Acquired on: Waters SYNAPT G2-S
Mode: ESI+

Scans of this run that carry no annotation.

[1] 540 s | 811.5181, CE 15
strong (>30%): 811.5180
weak (<5%): 184.0746

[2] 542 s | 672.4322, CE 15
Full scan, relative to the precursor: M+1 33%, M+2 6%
strong (>30%): 672.4324

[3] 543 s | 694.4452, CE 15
strong (>30%): 694.4457
medium (5-30%): 694.7668
weak (<5%): 693.4370 694.0953 694.6705

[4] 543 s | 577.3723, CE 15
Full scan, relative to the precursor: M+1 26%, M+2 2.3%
strong (>30%): 577.3724

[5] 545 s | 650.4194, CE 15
strong (>30%): 650.4194
weak (<5%): 650.0693 650.7352

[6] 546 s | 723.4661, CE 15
strong (>30%): 723.4664
weak (<5%): 722.9626 723.7809

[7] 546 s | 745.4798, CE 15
strong (>30%): 745.4797
weak (<5%): 89.0594

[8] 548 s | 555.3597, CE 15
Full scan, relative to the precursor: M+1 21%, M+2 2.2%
strong (>30%): 555.3586
weak (<5%): 553.6849

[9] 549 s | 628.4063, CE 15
strong (>30%): 628.4062

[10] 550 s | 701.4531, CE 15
strong (>30%): 701.4526
weak (<5%): 700.4103 701.0984 701.2316 701.4069

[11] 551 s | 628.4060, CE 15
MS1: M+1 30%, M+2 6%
strong (>30%): 628.4054
weak (<5%): 627.3945 627.5413 628.1815

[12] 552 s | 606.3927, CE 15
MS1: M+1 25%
strong (>30%): 606.3929
weak (<5%): 606.0476 606.7042 606.7178

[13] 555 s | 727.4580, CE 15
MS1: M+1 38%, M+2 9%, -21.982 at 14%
strong (>30%): 727.4581
weak (<5%): 641.3481

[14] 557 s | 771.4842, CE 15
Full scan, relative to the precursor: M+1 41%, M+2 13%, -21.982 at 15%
strong (>30%): 771.4839
weak (<5%): 89.0604 133.0864 685.3744

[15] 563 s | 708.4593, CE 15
strong (>30%): 708.4610
weak (<5%): 87.0441 89.0595 133.0864

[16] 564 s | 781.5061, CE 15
strong (>30%): 781.5077
weak (<5%): 89.0602 133.0857 177.1124 184.0735 535.3007 709.4303 753.4653 757.4650 763.9819

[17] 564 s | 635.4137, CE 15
strong (>30%): 635.4133
weak (<5%): 89.0600 133.0839 184.0747 199.0946 373.2163 625.3790

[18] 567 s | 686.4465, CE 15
strong (>30%): 686.4478
weak (<5%): 89.0598 133.0870 177.1130 191.1281 213.1117 417.2442 651.4000 669.1677 675.0214

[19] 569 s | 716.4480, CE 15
strong (>30%): 716.4484
medium (5-30%): 87.0443 89.0601 133.0858 359.2031 461.2709 698.6811 705.2574 705.4374
weak (<5%): 213.1120

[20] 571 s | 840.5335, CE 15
strong (>30%): 840.5326
medium (5-30%): 89.0604 133.0869 546.3573
weak (<5%): 824.1265 826.5094 826.7114 826.7439 838.9055 839.0208

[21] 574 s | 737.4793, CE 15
strong (>30%): 737.4800
weak (<5%): 89.0603 133.0871 147.1020 177.1134 505.3019 607.3572 706.6392 721.2410 725.4632

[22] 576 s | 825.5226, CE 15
strong (>30%): 825.5208
medium (5-30%): 89.0600 133.0866 769.1363 791.4977 808.5184 811.4872 812.5010 815.1016 815.3107

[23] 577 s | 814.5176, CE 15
strong (>30%): 89.0596 813.0112 814.5197
medium (5-30%): 133.0858 775.4886 797.4650 800.4929 800.7432 812.7068 812.7693

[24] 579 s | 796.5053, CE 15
strong (>30%): 796.5037
medium (5-30%): 89.0598 133.0862 767.4796 794.8882
weak (<5%): 750.2612 756.9730 762.4720 785.8839 787.6528

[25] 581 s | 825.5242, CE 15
strong (>30%): 825.5195
medium (5-30%): 89.0602 133.0865 759.4719 797.4793 797.4987 812.6943 812.9041 815.0972 823.9096

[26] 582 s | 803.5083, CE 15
strong (>30%): 803.5054
medium (5-30%): 89.0598 133.0858 184.0724 475.2847 732.8320 771.2635 775.4804 785.9869 789.4891

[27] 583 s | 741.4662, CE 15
strong (>30%): 741.4580
medium (5-30%): 89.0593
weak (<5%): 133.0865 191.1298 271.1513 650.4128 714.9399 731.4422 739.9429 739.9655

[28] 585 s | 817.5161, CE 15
strong (>30%): 817.5040
medium (5-30%): 89.0602 798.5055 815.7706 816.0052
weak (<5%): 557.3373 786.0364 797.4955 801.0004 805.1514

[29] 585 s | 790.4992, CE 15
strong (>30%): 790.4926
medium (5-30%): 89.0600 133.0855 788.8815
weak (<5%): 87.0437 756.3053 776.8848 777.2676 782.8177 788.5023

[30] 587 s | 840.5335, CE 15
strong (>30%): 840.5311
medium (5-30%): 89.0610
weak (<5%): 133.0870 767.4747 808.9028 809.3080 814.5054 814.9942 820.4944 826.5229
